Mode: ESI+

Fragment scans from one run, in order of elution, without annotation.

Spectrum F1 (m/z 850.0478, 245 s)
808.0012 100 | 808.9984 18 | 245.9346 13 | 850.0482 12 | 675.9904 8 | 243.9406 8 | 299.9196 7 | 563.9678 7 | 543.9464 6 | 675.9507 6 | 175.9846 6 | 248.9129 5 | 227.9279 5 | 315.9447 5 | 693.9974 5 | 359.9441 5 | 247.9290 4 | 544.9545 4 | 655.9751 4 | 311.1206 4 | 233.9882 3 | 241.9403 3 | 319.9386 3 | 237.9749 3 | 246.9210 3 | 328.9675 3 | 808.9171 3 | 635.9774 3 | 807.3113 3 | 554.0214 3 | 212.9430 3 | 373.0039 3 | 244.9271 3 | 232.9215 3 | 265.0184 3 | 431.9410 2

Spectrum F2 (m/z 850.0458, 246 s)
807.9979 100 | 245.9340 14 | 675.9827 12 | 809.0030 10 | 655.9727 7 | 299.9261 6 | 431.9388 5 | 543.9775 4 | 523.9659 4 | 563.9605 4 | 166.0334 4 | 247.9294 4 | 357.9581 4 | 175.9897 4 | 592.0258 4 | 429.7001 3 | 234.9743 3 | 244.9240 3 | 810.0119 3 | 461.9987 3 | 635.9630 3 | 676.9813 3 | 243.9430 3 | 248.9103 3 | 246.9413 3 | 583.9935 3 | 317.9442 3 | 137.9711 2 | 449.9537 2 | 459.9951 2 | 250.9154 2 | 261.9689 2 | 312.1296 2 | 552.0128 2 | 123.9995 2 | 230.9289 2

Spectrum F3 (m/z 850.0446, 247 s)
808.0007 100 | 808.9989 28 | 245.9398 15 | 850.0468 12 | 675.9867 8 | 149.9477 4 | 359.9458 4 | 409.9445 4 | 324.9372 3 | 695.9795 3 | 212.9093 3 | 243.9371 3 | 182.9655 3 | 200.9384 3 | 162.9596 3 | 227.9246 3 | 764.5059 3 | 807.9045 3 | 543.9671 3 | 154.9931 2 | 655.9644 2 | 388.9740 2 | 153.0019 2 | 185.9592 2 | 226.9234 2 | 246.9056 2 | 254.9765 2 | 297.9480 2 | 523.7470 2 | 246.9278 2 | 451.9557 2 | 676.2975 2 | 295.9349 2 | 300.9299 2 | 320.8933 2 | 113.9883 2

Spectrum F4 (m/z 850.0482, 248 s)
808.0006 100 | 809.0054 21 | 245.9361 18 | 675.9864 7 | 583.9753 7 | 236.9593 5 | 655.9760 5 | 246.9197 5 | 248.9124 5 | 693.9918 5 | 175.9894 5 | 182.9702 5 | 315.9605 5 | 339.9413 4 | 243.9393 4 | 254.9771 4 | 265.9235 4 | 337.9417 4 | 348.9825 4 | 297.9616 4 | 655.9371 4 | 563.9597 3 | 810.0231 3 | 584.9662 3 | 183.9536 3 | 693.9480 3 | 257.9380 3 | 244.9217 3 | 275.9218 3 | 359.9583 3 | 358.9267 3 | 471.9466 3 | 247.9261 2 | 299.9265 2 | 513.9764 2 | 850.0483 2

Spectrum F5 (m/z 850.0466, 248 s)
808.0005 100 | 245.9351 12 | 808.9963 11 | 175.9873 10 | 850.0551 6 | 676.0012 6 | 523.9556 5 | 246.9228 5 | 243.9441 5 | 451.9607 5 | 543.9755 5 | 250.9143 4 | 584.6834 4 | 125.9878 4 | 583.9563 4 | 359.9676 4 | 809.5482 4 | 236.9630 4 | 466.2413 4 | 564.0035 4 | 472.9486 4 | 563.9617 4 | 810.0076 4 | 364.1853 4 | 174.0845 4 | 299.9187 4 | 431.9464 3 | 328.9597 3 | 676.9825 3 | 213.0900 3 | 317.9384 3 | 228.9185 3 | 807.0057 3 | 126.0117 3 | 635.9806 3 | 809.1032 3

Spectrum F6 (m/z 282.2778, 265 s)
282.2794 100 | 190.9232 17 | 264.2574 16 | 263.2401 15 | 134.0119 12 | 138.0366 12 | 220.0479 12 | 207.1027 11 | 253.2685 11 | 79.0508 10 | 181.0834 10 | 149.1357 10 | 123.1109 8 | 141.0919 8 | 80.0455 8 | 240.2630 8 | 209.0786 7 | 225.0713 7 | 252.2554 7 | 83.0087 7 | 105.0353 5

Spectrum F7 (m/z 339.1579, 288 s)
339.1572 100 | 142.9391 10 | 164.1101 4 | 321.1290 4 | 207.1421 4 | 208.9850 4 | 99.0782 3 | 160.9484 3 | 185.1305 3 | 225.1837 3 | 253.2462 3 | 337.1066 3 | 172.0755 3 | 333.1107 2 | 209.0758 2

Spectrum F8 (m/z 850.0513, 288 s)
808.0020 100 | 809.0055 31 | 319.9317 18 | 675.9858 16 | 245.9340 15 | 155.9830 10 | 243.9477 9 | 256.9617 9 | 246.9211 9 | 431.9569 9 | 228.9090 9 | 232.9215 8 | 655.9893 8 | 850.0472 8 | 212.9007 8 | 246.9566 7 | 263.9041 7 | 770.1863 7 | 183.9461 6 | 241.9509 6 | 676.9642 6 | 360.9444 6 | 585.9518 6 | 752.2318 6 | 84.0779 5 | 299.9307 5 | 234.9523 5 | 513.1911 5 | 132.9972 5 | 183.9695 5 | 248.9223 5 | 302.0872 5 | 90.9486 5 | 247.9301 5 | 625.9518 5 | 355.8203 5

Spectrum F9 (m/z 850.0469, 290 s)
808.0024 100 | 809.0037 24 | 245.9378 12 | 850.0485 12 | 563.9633 10 | 675.9859 9 | 212.9146 7 | 243.9385 7 | 317.9424 6 | 675.9317 5 | 319.9372 5 | 807.8658 4 | 515.9489 3 | 182.9725 3 | 228.9485 3 | 695.9802 3 | 162.9609 3 | 215.9070 3 | 233.9833 3 | 246.9205 3 | 451.9649 3 | 655.9890 3 | 152.9988 3 | 250.9122 3 | 209.9557 3 | 247.9377 3 | 299.9208 3 | 451.9924 3 | 543.9459 3 | 137.9882 3 | 805.2198 3 | 344.0398 2 | 572.0990 2 | 243.9076 2 | 249.8904 2 | 262.9642 2

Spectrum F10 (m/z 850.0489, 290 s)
807.9974 100 | 809.0004 19 | 245.9326 10 | 850.0571 8 | 695.9890 5 | 675.9846 5 | 563.9709 4 | 248.9138 4 | 693.9844 4 | 319.9329 3 | 655.9738 3 | 225.9290 3 | 357.9629 3 | 790.5778 3 | 635.9691 3 | 810.0178 3 | 269.9277 2 | 362.9364 2 | 210.9235 2 | 358.9204 2 | 543.9703 2 | 212.9148 2 | 271.9319 2 | 276.9665 2 | 246.9154 2 | 359.9554 2 | 497.9199 2 | 804.1631 2 | 247.9298 2 | 334.9778 2 | 209.9465 2 | 222.9630 2 | 541.9494 2 | 676.0634 2 | 103.9850 2 | 140.1138 2

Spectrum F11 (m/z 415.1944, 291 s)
369.1618 100 | 387.1750 50 | 370.1610 16 | 190.9544 10 | 389.1675 9 | 136.9192 7 | 392.1795 6 | 210.8853 5 | 172.9440 5 | 371.1441 5 | 141.0615 4 | 333.1360 4 | 393.1778 4 | 405.1485 4 | 123.0788 3 | 273.2126 3 | 139.0799 3 | 373.1490 3 | 333.8729 3 | 405.1862 3 | 413.1871 3 | 208.9692 3 | 157.0959 3 | 388.1791 3 | 230.9068 3 | 279.2702 3 | 189.0971 3 | 352.1654 3 | 393.1369 3 | 190.9290 2 | 198.0464 2 | 215.1200 2 | 330.2973 2 | 333.6779 2 | 388.1420 2 | 413.0178 2

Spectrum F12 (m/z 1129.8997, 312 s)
359.2948 100 | 360.2984 19 | 341.2841 11 | 753.6002 8 | 135.1162 6 | 323.2740 6 | 163.1471 5 | 149.1311 5 | 195.1373 4 | 177.1629 4 | 121.0999 4 | 249.1828 4 | 754.6096 4 | 263.1990 3 | 735.5886 3 | 209.1512 3 | 237.1882 3 | 235.1713 3 | 223.1695 3 | 191.1784 3 | 277.2152 2 | 181.1210 2 | 361.2985 2 | 717.5833 2 | 231.2091 2 | 342.2865 2 | 189.1643 2 | 137.1299 2 | 289.2187 2 | 736.6017 2 | 167.1074 2 | 245.2269 2 | 173.1285 2 | 109.0992 2 | 175.1448 2 | 151.1132 1

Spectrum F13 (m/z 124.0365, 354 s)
124.0373 100 | 118.0150 18 | 81.0694 12 | 111.0123 9

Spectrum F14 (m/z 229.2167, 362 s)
229.2165 100 | 103.0766 14 | 85.0996 12 | 84.0812 9 | 117.0938 9 | 163.1433 9 | 95.0878 8 | 101.0497 8 | 98.0186 8 | 89.0543 7 | 140.0008 7 | 188.9894 7 | 102.9667 6 | 181.9754 6 | 173.1565 6 | 115.0755 5 | 187.1713 5 | 83.0833 5 | 107.0831 5 | 131.1119 5 | 137.1295 5 | 121.0867 5 | 145.1190 4

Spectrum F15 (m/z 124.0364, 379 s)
113.9624 100 | 102.9694 97 | 99.9455 72 | 116.9732 63

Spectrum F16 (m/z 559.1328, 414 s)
559.1341 100 | 225.0393 11 | 209.0385 6 | 557.4586 6 | 245.2267 6 | 430.0835 6 | 123.0808 5 | 223.0657 5 | 227.0457 5 | 251.9158 5 | 358.0959 5 | 282.0565 5 | 353.8112 5 | 92.0581 5 | 173.1346 5 | 373.0798 5 | 137.0603 4 | 207.0299 4 | 230.9961 4 | 478.9657 4 | 536.9951 4 | 286.0122 4 | 372.0957 3 | 557.2661 3 | 287.0045 3 | 357.0609 3 | 413.1757 3 | 373.1153 3 | 153.0904 3 | 272.9641 3 | 299.0356 3 | 301.0579 3 | 310.1604 3 | 147.1179 3 | 246.8808 3 | 267.9944 2

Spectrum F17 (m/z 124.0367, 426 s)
124.0877 100 | 123.0866 24 | 124.0367 22 | 123.0666 9 | 123.0133 5

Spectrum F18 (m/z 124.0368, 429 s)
124.0861 100 | 124.0386 38 | 123.0836 11 | 123.0427 4

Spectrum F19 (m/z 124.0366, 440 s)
116.9698 100

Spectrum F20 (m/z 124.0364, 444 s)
124.0851 100 | 124.0368 28 | 123.0945 5

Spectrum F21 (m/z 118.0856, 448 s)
118.0834 100 | 98.0064 8

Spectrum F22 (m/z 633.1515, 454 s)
633.1519 100 | 301.0565 28 | 373.1002 28 | 225.0460 19 | 124.0872 12 | 227.0280 11 | 374.1013 10 | 357.0819 10 | 446.1165 10 | 75.0446 9 | 355.0626 8 | 197.0802 8 | 81.0717 7 | 629.4427 7 | 93.0624 7 | 268.0045 7 | 631.0421 7 | 160.9799 6 | 137.0839 6 | 323.1431 6 | 336.3257 6 | 124.0617 6 | 131.0732 6 | 209.0117 6 | 356.0771 6 | 443.2209 6 | 449.0926 6 | 449.4026 6 | 208.0315 5 | 297.0416 5 | 137.0591 5 | 152.0273 5 | 268.9774 5 | 459.3512 5 | 618.4623 5 | 195.8759 5

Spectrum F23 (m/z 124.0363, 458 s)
124.0851 100 | 124.0364 32 | 123.0896 29 | 124.2738 10 | 123.8100 9 | 123.4089 6 | 124.3043 4

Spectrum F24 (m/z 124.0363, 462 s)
124.0855 100 | 124.0373 48 | 123.0893 13 | 123.0695 11

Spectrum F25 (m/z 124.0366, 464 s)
124.0361 100 | 107.0769 32

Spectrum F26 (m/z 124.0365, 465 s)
124.0386 100 | 106.0141 43

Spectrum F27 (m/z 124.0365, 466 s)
124.0358 100 | 83.0596 40

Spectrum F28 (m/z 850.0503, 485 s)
808.0105 100 | 319.9346 18 | 808.9870 15 | 850.0536 15 | 185.9529 11 | 236.9651 10 | 124.0731 9 | 238.0997 9 | 174.0107 9 | 267.9913 8 | 299.9308 8 | 401.9516 8 | 830.4611 8 | 91.0546 8 | 846.4360 8 | 238.9536 7 | 675.9976 7 | 207.9261 7 | 232.9178 7 | 483.2020 7 | 146.0775 7 | 182.9715 7 | 266.9207 7 | 811.0145 7 | 847.5629 7 | 248.9131 6 | 349.9859 6 | 456.9576 6 | 483.4149 6 | 543.9541 6 | 549.1107 6 | 248.9338 6 | 269.1441 6 | 297.9330 6 | 357.9480 6 | 381.1141 6

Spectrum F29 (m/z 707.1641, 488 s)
299.0605 100 | 373.0996 87 | 357.0706 84 | 372.1016 73 | 301.0618 65 | 225.0411 64 | 371.1057 59 | 355.0748 55 | 223.0594 54 | 361.0275 41 | 356.0679 38 | 430.0904 36 | 208.0531 35 | 227.0412 35 | 209.0172 30 | 303.0590 27 | 264.9973 25 | 287.0070 25 | 703.5886 25 | 395.2126 24 | 192.0897 23 | 564.5701 23 | 225.1884 23 | 330.1679 23 | 169.0534 22 | 91.0623 21 | 285.0109 21 | 359.0311 20 | 373.2996 20 | 139.1111 19 | 228.0465 19 | 324.9542 19 | 372.1428 19 | 447.1220 19 | 579.9920 19 | 190.0249 17

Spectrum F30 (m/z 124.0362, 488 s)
124.0862 100 | 124.0571 12 | 123.0881 7 | 124.0344 6

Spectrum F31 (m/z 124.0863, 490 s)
124.0877 100 | 124.0370 39 | 123.0768 7 | 123.1150 3 | 123.0454 3

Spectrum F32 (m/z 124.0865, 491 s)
124.0868 100 | 123.0899 13 | 124.0356 11 | 123.0787 10

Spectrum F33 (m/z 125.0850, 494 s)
125.0827 100 | 83.0593 51 | 97.0083 24 | 88.0023 19

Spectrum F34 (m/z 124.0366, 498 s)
124.0365 100 | 107.0853 10 | 83.0607 8

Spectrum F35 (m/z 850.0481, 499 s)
808.0031 100 | 809.0189 16 | 850.0582 15 | 245.9399 13 | 246.9212 13 | 368.0023 9 | 234.9731 8 | 694.0068 8 | 243.9410 8 | 563.9586 7 | 655.9633 7 | 206.9532 6 | 357.9649 6 | 169.0925 6 | 299.9214 6 | 180.9738 6 | 224.0020 6 | 398.9385 6 | 226.9986 5 | 194.9495 5 | 247.9247 5 | 393.2561 5 | 155.0094 5 | 492.3356 5 | 809.9948 5 | 411.9394 5 | 806.5516 5 | 338.9392 5 | 663.5956 5 | 311.1385 4 | 317.9373 4 | 516.4365 4 | 593.5342 4 | 165.9255 4 | 173.0095 4 | 211.9970 4

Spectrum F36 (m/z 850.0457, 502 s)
808.0009 100 | 809.0105 13 | 675.9770 11 | 850.0432 9 | 245.9358 8 | 246.9237 6 | 123.0486 5 | 523.9464 4 | 694.0237 4 | 175.9873 4 | 317.9381 4 | 679.3491 4 | 635.9575 4 | 319.9361 4 | 257.0190 3 | 243.1124 3 | 328.9550 3 | 99.0471 3 | 449.1962 3 | 320.9112 3 | 639.1895 3 | 808.9589 3 | 197.0782 3 | 552.1144 3 | 579.3890 3 | 212.9143 3 | 267.9141 3 | 377.2285 3 | 657.0055 3 | 151.0799 3 | 186.0476 3 | 212.1889 3 | 293.1213 3 | 676.9655 3 | 678.9536 3 | 846.4003 3

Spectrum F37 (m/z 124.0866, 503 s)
124.0863 100 | 123.0915 21 | 124.0371 14 | 124.0222 5

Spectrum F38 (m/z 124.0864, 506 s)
124.0868 100 | 107.0577 2

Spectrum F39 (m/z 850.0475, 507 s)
808.0036 100 | 245.9362 21 | 809.0111 19 | 807.9301 15 | 850.0477 12 | 299.9276 10 | 543.9767 9 | 675.9572 9 | 248.9181 8 | 175.9885 8 | 246.9208 7 | 212.9187 7 | 523.9575 6 | 155.9759 6 | 165.0461 6 | 479.9946 6 | 509.3588 6 | 183.9548 5 | 124.9991 5 | 167.0129 5 | 401.2078 5 | 97.0399 5 | 244.9228 5 | 254.9672 5 | 379.2643 5 | 238.9396 5 | 257.9308 5 | 457.3388 5 | 151.0264 5 | 291.1917 5 | 493.9698 5 | 655.9887 5 | 799.6990 5 | 810.0452 5 | 132.0665 4 | 463.3370 4

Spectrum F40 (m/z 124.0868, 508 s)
124.0865 100 | 124.0370 17 | 123.0916 11
